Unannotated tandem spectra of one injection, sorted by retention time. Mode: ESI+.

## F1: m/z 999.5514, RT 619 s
687.444 3
686.438 6
685.435 14
339.107 3
338.107 19
337.104 100

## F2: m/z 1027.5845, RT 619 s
1025.663 12
1025.189 3
980.666 5
685.434 8
366.139 16
365.136 100
365.092 6

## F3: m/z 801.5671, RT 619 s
801.567 100
799.233 25
798.291 28
797.540 49
795.531 33
679.461 29
670.451 20
612.415 28
563.364 23
526.345 24
525.353 51
505.331 19
487.315 22
438.806 25
389.247 33
380.242 26
244.162 21
175.133 53

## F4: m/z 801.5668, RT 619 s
801.568 100
799.917 20
799.230 13
798.027 11
797.793 15
797.529 20
795.532 16
737.501 12
496.823 18
467.808 12
447.288 16
364.260 13
363.899 11
233.174 15
117.091 19
101.096 13
87.045 17
81.031 24

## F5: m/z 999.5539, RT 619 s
686.455 5
685.437 11
339.115 5
338.109 23
337.104 100
337.063 6

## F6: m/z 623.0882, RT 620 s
623.088 83
621.544 100
621.477 12
621.380 15
620.433 17
620.372 38
619.399 16
619.360 42
575.200 15
566.841 12
446.800 11
338.117 10
331.813 10
283.279 10
226.951 10
215.138 12
140.114 10
117.088 17

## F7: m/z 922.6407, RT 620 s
922.647 100
921.139 9
920.664 21
920.308 33
919.980 26
919.643 52
919.309 82
918.970 45
918.618 18
899.952 11
789.982 26
685.438 30
677.972 20
565.966 18
321.933 9
261.133 12
261.111 12
99.082 10

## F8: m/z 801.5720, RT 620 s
801.565 100
799.561 42
799.512 34
798.627 30
795.546 39
794.237 34
679.458 30
583.387 46
554.870 28
525.349 29
496.332 34
447.294 29
409.268 29
233.178 28
175.134 30
99.083 34
87.045 49
81.030 32

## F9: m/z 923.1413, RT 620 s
923.135 100
921.614 26
921.176 22
920.663 46
920.304 20
920.003 31
919.956 19
919.641 36
919.303 74
918.973 15
878.859 21
789.989 30
686.429 21
685.417 15
677.969 15
413.942 15
321.931 16
87.044 18

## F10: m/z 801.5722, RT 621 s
801.575 100
737.487 16
679.465 18
641.430 15
621.422 21
612.414 18
583.394 19
505.335 19
496.336 15
447.294 15
233.175 15
175.144 15
157.125 23
157.106 15
117.091 25
99.080 28
87.042 24
81.033 26

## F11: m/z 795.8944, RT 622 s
793.491 100
792.860 11
792.036 15
737.507 13
679.463 12
621.417 11
563.379 15
525.353 14
496.336 23
467.306 18
438.288 12
389.251 14
380.250 14
175.131 13
157.122 13
117.092 17
101.096 17
87.043 14

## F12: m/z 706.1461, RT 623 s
706.141 85
704.636 7
704.567 8
704.475 27
704.150 17
703.823 6
703.572 19
699.482 7
687.136 9
366.139 23
365.135 100
346.380 8
313.192 7
203.126 6
186.123 7
99.080 13
87.043 14
81.030 9

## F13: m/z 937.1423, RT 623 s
937.136 100
935.170 9
935.017 12
934.663 27
934.158 19
933.880 8
933.745 10
933.147 7
932.647 8
932.610 7
932.126 8
915.131 8
879.901 8
653.507 7
630.882 9
554.494 7
271.119 8
158.974 8

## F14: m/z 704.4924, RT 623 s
702.529 9
702.476 29
702.151 17
701.490 9
700.787 14
633.514 10
559.361 9
493.351 10
366.131 14
365.139 100
365.091 10
337.100 9
325.887 8
248.163 12
244.157 8
200.123 14
175.129 9
87.044 16

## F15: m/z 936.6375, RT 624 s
936.634 100
934.725 14
934.667 41
934.151 32
933.806 21
933.766 15
933.623 27
933.303 17
933.157 34
932.685 17
932.619 20
932.134 16
931.635 12
660.413 12
649.476 12
337.098 13
273.183 12
157.122 18

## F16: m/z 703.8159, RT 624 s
703.810 21
702.154 15
701.527 11
701.452 9
700.490 13
699.967 29
672.982 9
372.245 13
366.137 11
365.138 100
345.741 10
337.106 9
287.185 9
262.173 11
244.166 15
225.026 9
157.124 12
87.044 33

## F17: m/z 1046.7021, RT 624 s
1046.708 100
1045.011 6
1044.728 26
1044.213 17
1043.755 6
1043.085 6
1042.690 5
1024.696 9
1023.705 12
994.678 6
942.147 6
559.870 8
455.116 6
422.768 6
399.255 6
283.291 5
261.176 7
87.041 9

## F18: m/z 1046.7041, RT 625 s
1046.709 100
1045.058 5
1044.732 25
1044.462 5
1044.224 15
1024.700 5
1024.210 7
1023.730 4
1022.635 4
960.161 5
906.115 4
900.343 4
841.224 4
803.580 4
798.048 5
381.132 4
229.141 6
87.043 15

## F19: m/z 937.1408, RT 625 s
937.140 100
935.383 14
935.185 11
934.660 42
934.163 33
933.752 21
933.165 11
932.685 12
914.144 14
913.624 13
902.662 15
879.591 11
831.567 12
649.476 14
446.246 11
375.218 10
337.107 12
157.119 22

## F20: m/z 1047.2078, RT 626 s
1047.202 100
1045.238 17
1045.117 5
1044.730 28
1044.226 30
1043.675 5
1024.697 6
1024.210 7
1023.695 6
960.638 5
676.442 4
529.347 4
395.072 4
383.270 4
215.145 4
203.130 4
87.046 16
81.031 4

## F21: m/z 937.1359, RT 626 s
937.132 100
935.607 6
934.900 8
934.660 24
934.589 8
934.169 28
933.752 7
933.686 6
933.603 6
933.005 6
914.152 10
913.700 6
913.651 7
811.055 8
740.070 6
487.320 6
271.153 5
157.125 9

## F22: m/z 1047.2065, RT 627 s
1047.209 100
1045.234 25
1045.079 3
1044.733 25
1044.218 9
1024.201 8
1023.706 5
985.942 3
844.065 3
591.399 3
403.266 3
341.200 3
314.127 3
203.132 4
200.129 3
99.076 6
87.044 6
81.031 7

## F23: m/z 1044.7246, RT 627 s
1044.718 100
1042.788 14
1040.311 18
1028.156 16
1024.707 22
1024.199 48
1023.705 35
959.636 27
937.900 14
790.018 20
736.964 20
559.523 17
515.327 15
417.246 16
415.267 18
117.093 26
87.044 35
81.029 29

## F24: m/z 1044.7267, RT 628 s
1044.729 100
1042.755 33
1042.248 19
1041.726 24
1040.196 22
1024.214 29
1023.730 31
960.165 14
766.485 17
559.517 21
555.413 17
458.279 17
342.205 17
337.113 14
261.168 15
203.128 22
117.093 14
87.044 90

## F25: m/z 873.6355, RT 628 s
872.132 5
872.091 3
871.673 4
871.616 5
870.596 7
870.511 3
850.075 6
821.599 3
819.742 3
802.899 4
565.432 4
561.513 3
560.525 27
559.517 100
337.105 9
215.168 5
87.043 10

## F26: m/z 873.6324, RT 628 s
871.702 3
871.631 3
870.616 6
870.111 4
850.076 9
849.581 3
821.548 7
561.529 11
560.519 49
559.520 100
533.248 4
365.132 4
341.171 4
335.180 4
307.707 4
261.166 4
184.893 3
101.096 3

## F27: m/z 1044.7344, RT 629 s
1044.727 100
1025.696 15
1024.703 37
1024.214 56
1024.165 27
1023.706 26
995.199 18
960.671 28
794.720 17
794.187 15
417.262 19
389.350 15
337.101 21
286.941 15
261.172 38
117.086 15
87.043 81
81.029 21

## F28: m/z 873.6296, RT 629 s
872.128 7
871.711 6
871.631 6
871.127 13
870.925 8
870.812 5
870.608 8
854.369 6
849.551 5
803.220 7
560.522 41
559.520 100
552.877 6
337.102 10
333.174 5
277.163 6
207.120 5
87.044 6

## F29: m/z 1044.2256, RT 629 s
1044.224 100
1042.223 39
1041.741 61
1025.214 40
1024.705 23
1024.191 85
1023.707 38
823.550 18
748.514 22
573.358 18
545.367 17
261.166 25
233.171 26
203.131 45
200.119 25
175.133 18
87.043 57
81.030 19

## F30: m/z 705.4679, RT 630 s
705.469 100
703.817 21
703.598 5
703.571 4
702.831 4
702.500 4
366.141 12
365.136 40
244.168 5
203.129 5
200.123 5
186.123 9
175.131 5
145.085 4
117.090 14
99.080 4
87.044 16
81.031 5

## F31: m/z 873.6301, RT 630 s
871.611 9
871.279 9
871.137 6
871.076 8
870.940 10
870.583 9
870.256 7
849.591 8
821.544 9
812.958 7
803.218 6
560.521 44
560.437 6
559.517 100
337.105 7
273.187 6
87.044 10
81.031 10

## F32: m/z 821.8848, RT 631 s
821.890 100
820.242 25
820.139 8
820.066 11
819.897 20
819.751 10
819.597 10
819.249 12
818.989 9
818.580 21
818.224 7
803.892 16
803.562 21
803.232 37
802.886 19
685.435 8
315.197 8
87.043 19

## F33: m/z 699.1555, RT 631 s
696.657 44
696.468 24
696.151 31
695.964 31
695.484 32
660.641 31
561.533 25
560.514 41
559.521 71
475.296 33
311.292 29
305.876 27
229.139 27
200.115 34
186.123 39
115.074 23
87.044 100
81.031 25

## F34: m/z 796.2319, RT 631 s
794.498 50
793.492 100
792.028 14
679.462 30
583.396 18
559.516 21
505.340 26
496.840 17
496.334 32
467.317 15
447.291 15
438.287 14
409.267 16
325.218 22
305.875 15
247.830 25
186.124 22
117.092 26

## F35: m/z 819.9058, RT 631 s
819.902 80
818.231 38
816.564 85
816.065 96
815.542 46
806.538 35
803.218 49
802.892 100
780.044 27
777.551 27
706.140 48
685.460 29
428.969 25
415.267 27
365.223 34
287.197 25
237.821 27
87.044 64

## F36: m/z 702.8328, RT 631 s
700.488 24
699.975 38
699.464 51
698.957 43
670.957 17
371.236 22
365.141 100
267.173 22
255.154 23
244.168 36
233.183 17
215.147 34
200.119 18
186.123 38
175.133 32
117.093 55
87.044 100
81.032 34

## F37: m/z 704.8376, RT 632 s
702.514 9
702.165 15
366.140 21
365.136 100
344.902 9
258.161 11
257.167 10
247.831 13
244.173 12
229.144 13
226.954 14
215.147 14
200.120 14
186.126 26
175.133 23
117.091 10
87.044 52
81.031 25

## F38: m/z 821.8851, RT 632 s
821.887 100
820.234 58
820.055 17
819.888 24
819.817 13
819.661 10
819.566 15
819.044 10
818.235 11
803.888 13
803.545 19
803.226 24
802.893 30
706.504 10
685.457 10
533.317 11
353.234 10
157.123 11

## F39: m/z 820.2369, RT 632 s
820.231 100
818.598 39
818.467 17
816.569 29
816.515 18
816.086 33
806.880 28
806.547 29
803.214 38
802.898 32
418.245 18
394.247 23
341.205 23
338.108 31
319.212 17
117.090 17
101.072 35
87.045 24

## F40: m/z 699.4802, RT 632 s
697.656 63
697.479 37
696.975 27
696.645 62
696.476 32
696.125 57
696.001 41
680.471 30
481.810 27
389.240 40
280.262 27
247.829 31
229.144 41
200.123 51
175.136 57
117.089 82
87.043 100
81.031 44

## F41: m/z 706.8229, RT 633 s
706.821 100
705.163 10
704.965 5
704.835 18
704.479 26
704.157 11
703.819 10
366.139 13
365.138 51
337.105 4
273.183 5
215.140 4
186.126 6
175.134 13
117.090 18
99.081 5
87.045 11
81.031 8

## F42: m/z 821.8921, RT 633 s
821.886 100
820.248 13
820.043 11
819.904 20
819.807 13
819.573 18
818.582 15
818.230 6
803.889 8
803.553 12
803.225 22
802.877 24
786.520 6
786.028 7
756.939 7
685.503 6
685.429 6
87.044 10

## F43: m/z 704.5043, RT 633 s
702.573 9
700.995 8
690.478 15
409.280 9
389.253 9
366.139 26
365.136 100
331.248 8
325.223 8
302.217 9
291.216 8
273.190 8
215.146 16
186.126 8
117.091 22
99.077 9
87.043 14
81.030 12

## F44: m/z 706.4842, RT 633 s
706.481 100
704.970 5
704.834 17
704.494 12
704.143 9
703.823 9
366.142 10
365.137 31
353.904 4
325.215 3
244.167 3
233.175 5
215.144 5
203.128 3
186.124 3
175.132 5
117.087 4
87.044 7

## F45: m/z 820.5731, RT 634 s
820.570 100
819.002 25
818.920 43
818.567 29
818.233 28
816.555 34
803.554 44
803.222 47
802.904 35
750.600 28
713.483 22
642.456 24
602.149 21
529.665 21
467.321 23
337.098 32
99.078 25
87.044 60

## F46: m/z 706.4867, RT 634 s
706.483 100
704.973 4
704.831 10
704.486 9
704.150 9
703.811 5
389.261 3
366.139 7
365.136 24
305.873 4
273.191 3
267.179 3
203.133 3
200.119 3
186.123 4
117.090 3
87.044 7
81.031 3

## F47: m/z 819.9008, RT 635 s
819.901 87
818.252 65
817.615 43
817.217 45
817.067 52
816.856 42
816.562 60
816.072 100
803.212 46
802.887 62
798.551 34
778.539 40
747.504 32
563.356 35
337.113 58
215.163 42
101.071 35
87.042 40

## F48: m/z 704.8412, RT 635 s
679.462 12
445.282 11
389.265 10
371.234 10
366.139 12
365.135 100
267.180 13
247.828 14
244.167 15
233.172 12
197.107 11
186.128 32
175.133 21
158.962 10
117.093 14
101.095 11
87.044 20
81.032 18

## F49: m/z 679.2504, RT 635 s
677.485 4
677.408 44
676.449 7
664.457 3
663.446 5
652.547 3
551.354 4
495.272 5
366.138 21
365.136 100
339.117 3
338.108 14
337.106 44

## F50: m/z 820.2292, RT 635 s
818.651 82
818.569 95
818.243 97
817.054 100
816.621 79
816.538 74
816.081 82
816.050 88
802.879 86
798.086 61
734.887 61
486.877 57
485.309 66
359.226 66
258.156 70
229.191 62
215.150 59
87.035 97

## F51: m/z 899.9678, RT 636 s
899.962 100
898.359 8
898.314 13
897.971 33
896.967 8
896.650 8
896.455 6
896.309 8
895.598 10
803.555 8
641.945 9
560.516 10
559.514 19
496.313 8
467.318 8
371.240 8
157.119 6
117.092 11

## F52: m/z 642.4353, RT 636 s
642.439 66
640.925 45
640.779 6
640.671 9
640.413 100
640.337 8
639.421 13
617.415 8
576.626 10
423.268 6
397.008 7
337.107 18
301.187 6
247.824 7
233.170 7
133.089 6
131.074 7
81.032 7

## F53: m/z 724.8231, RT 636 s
724.815 46
723.163 14
723.001 7
722.586 9
722.531 9
721.581 11
721.499 22
706.484 14
706.154 16
687.426 8
686.443 54
685.437 100
680.972 6
664.440 7
439.205 8
102.076 7
99.080 6
87.044 15

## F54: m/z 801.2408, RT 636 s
801.242 100
799.520 22
797.856 22
797.546 34
796.547 31
795.540 33
737.507 47
679.461 31
621.415 31
603.393 29
563.371 26
525.347 35
447.290 51
389.257 25
305.865 30
215.146 30
175.135 39
87.043 25

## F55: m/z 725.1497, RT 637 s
725.144 93
723.604 18
723.495 21
723.172 10
706.159 10
705.466 10
687.448 13
686.443 69
685.433 100
399.237 8
365.133 10
296.264 8
295.858 11
229.143 10
203.129 7
200.123 9
186.132 9
117.089 14

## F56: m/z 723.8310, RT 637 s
721.840 9
721.508 24
721.153 9
720.471 9
706.484 9
686.440 48
686.382 9
685.435 100
663.442 8
587.559 10
331.339 8
285.205 13
233.174 8
229.142 11
203.126 9
187.034 12
139.073 13
87.044 36

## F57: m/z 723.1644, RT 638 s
721.582 17
721.501 31
720.909 8
720.544 12
720.508 12
720.473 13
719.543 8
719.497 12
706.152 13
686.448 27
685.437 100
567.131 9
379.259 10
287.185 8
258.175 8
229.146 8
87.045 41
81.030 11

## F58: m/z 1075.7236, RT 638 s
1075.730 100
1073.741 17
1073.222 17
1053.222 14
1052.709 12
1047.712 8
1032.274 8
1032.228 9
822.243 9
804.213 9
606.008 9
587.437 9
438.466 9
337.109 9
286.875 10
226.952 8
203.127 8
87.045 20

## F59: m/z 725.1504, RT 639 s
725.154 100
723.498 42
723.160 19
722.513 7
721.500 10
706.497 10
704.486 7
687.440 8
686.438 37
685.435 61
325.232 6
295.853 6
287.183 9
200.123 6
185.836 6
117.090 11
87.044 12
81.031 6

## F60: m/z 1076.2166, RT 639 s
1076.225 100
1074.257 23
1073.748 10
1073.256 12
1073.209 10
1054.230 6
1052.735 8
1012.347 5
988.133 6
918.970 5
861.277 5
649.420 5
535.346 6
429.280 6
411.183 5
226.947 5
203.136 7
99.081 11

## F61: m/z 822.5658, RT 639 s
822.563 100
821.041 16
820.896 9
820.871 8
820.631 10
820.566 41
820.239 33
820.069 7
819.896 38
819.688 8
819.184 8
818.916 8
818.818 7
818.541 7
803.215 29
802.878 14
117.086 8
87.046 9

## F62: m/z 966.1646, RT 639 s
966.169 100
964.150 13
964.012 14
963.732 17
963.649 16
963.324 12
963.193 19
963.152 11
962.632 12
962.150 18
945.960 11
944.195 14
943.656 13
888.145 14
322.718 11
157.124 17
157.105 13
99.096 13

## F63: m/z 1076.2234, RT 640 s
1076.221 100
1074.414 3
1074.327 3
1074.258 8
1073.748 27
1073.235 14
1053.205 3
989.685 5
887.625 3
878.589 3
852.517 3
784.215 3
608.891 3
436.307 4
337.107 4
226.954 3
175.129 4
87.044 6

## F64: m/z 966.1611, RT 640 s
966.167 100
964.184 16
963.669 55
963.169 30
962.677 17
962.162 28
961.629 10
961.199 12
942.654 15
931.633 10
914.146 14
725.516 10
528.675 11
340.002 11
336.988 12
191.106 11
183.059 11
99.080 13

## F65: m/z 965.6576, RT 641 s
965.661 100
964.018 9
963.672 41
963.334 19
963.180 30
962.658 21
962.319 10
962.161 10
961.790 8
961.670 16
961.152 16
944.653 6
942.644 7
931.130 7
365.132 6
337.103 7
217.123 7
99.073 9

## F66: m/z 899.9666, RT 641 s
899.953 100
898.314 17
897.998 8
897.614 8
880.317 6
879.587 13
863.594 6
845.082 10
841.577 7
805.177 6
679.457 6
614.451 7
583.395 8
560.464 6
559.524 10
506.029 8
157.105 6
87.048 15

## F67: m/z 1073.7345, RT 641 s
1073.739 100
1071.770 26
1071.270 42
1070.637 23
1070.210 25
1069.188 28
1053.703 52
1053.218 47
1052.697 57
1032.957 26
989.180 30
952.478 25
840.898 23
824.155 27
589.366 34
412.281 34
203.127 28
87.046 55

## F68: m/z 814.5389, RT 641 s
814.540 100
812.898 17
812.555 75
812.209 15
812.061 32
811.601 13
811.059 15
810.788 15
778.537 19
763.503 12
559.360 12
380.247 16
345.230 19
267.183 13
157.124 12
117.093 14
101.071 13
87.043 21

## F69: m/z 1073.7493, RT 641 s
1073.749 100
1071.759 13
1071.274 19
1070.798 12
1070.672 13
1053.710 9
1053.215 18
1052.725 17
989.145 12
952.701 8
818.736 8
798.191 8
649.400 10
418.253 9
337.108 12
226.917 8
117.091 15
87.042 40

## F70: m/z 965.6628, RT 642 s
965.667 100
963.997 11
963.698 27
963.189 19
962.161 14
961.789 9
961.160 15
948.343 9
942.629 9
930.728 10
922.630 9
921.584 8
900.887 8
863.563 10
725.492 8
683.478 9
388.944 8
337.020 8

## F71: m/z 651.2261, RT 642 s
649.430 3
648.442 13
648.122 5
339.114 3
338.105 19
337.107 100

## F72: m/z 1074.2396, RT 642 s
1074.253 100
1072.238 10
1071.279 19
1070.773 15
1070.713 10
1069.783 10
1054.209 14
1053.229 11
1052.723 18
975.636 7
801.645 7
420.945 14
313.193 8
287.700 11
244.166 10
215.115 8
203.128 19
87.045 30

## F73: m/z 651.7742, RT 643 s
651.771 10
649.447 5
649.420 4
648.408 4
648.107 5
338.109 20
337.104 100

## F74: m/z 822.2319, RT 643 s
822.228 100
820.725 6
820.563 49
820.365 5
820.234 42
820.085 11
820.011 8
819.897 15
818.595 11
806.550 7
803.219 7
802.886 15
787.533 6
583.896 7
357.200 5
203.129 7
198.128 6
87.046 10

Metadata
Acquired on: maXis
Run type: blank
Data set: Danone fermentation study
Repository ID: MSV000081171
